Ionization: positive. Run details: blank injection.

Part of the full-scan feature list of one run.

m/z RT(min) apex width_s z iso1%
135.076 7.22 1.0e5 12 - -
118.082 7.22 2.6e4 32 - -
250.987 7.22 1.0e4 10 - -
346.323 7.22 9.7e3 30 - -
107.061 7.22 9.6e3 36 - -
222.149 7.25 1.1e4 10 - -
149.117 7.25 1.0e4 24 - -
140.057 7.25 1.0e4 18 - -
238.180 7.25 9.0e3 14 - -
107.071 7.25 7.3e3 10 - -
216.159 7.28 1.4e4 62 - -
432.280 7.28 1.2e4 66 - -
170.129 7.28 9.7e3 14 - -
297.261 7.28 9.6e3 26 - -
183.194 7.31 1.4e4 134 - -
165.062 7.31 1.2e4 28 - -
98.060 7.31 1.1e4 20 - -
171.102 7.31 1.0e4 18 - -
135.076 7.35 8.9e4 8 - -
118.092 7.35 2.1e4 12 - -
140.118 7.35 1.8e4 90 - -
149.084 7.35 1.1e4 32 - -
185.013 7.35 1.1e4 10 - -
211.108 7.35 8.0e3 16 - -
283.175 7.35 7.5e3 32 - -
180.138 7.35 7.2e3 20 - -
92.071 7.38 2.1e4 90 - -
124.041 7.38 1.5e4 40 - -
193.143 7.38 1.4e4 116 - -
227.175 7.38 1.3e4 88 - -
166.122 7.38 8.8e3 44 - -
164.070 7.42 9.7e3 16 - -
169.126 7.42 9.6e3 24 - -
186.160 7.42 8.7e3 52 - -
83.064 7.45 1.2e4 24 - -
336.180 7.45 8.1e3 12 - -
265.177 7.49 2.3e4 26 - -
111.017 7.49 1.9e4 106 - -
252.575 7.49 1.4e4 16 - -
195.138 7.49 1.1e4 20 - -
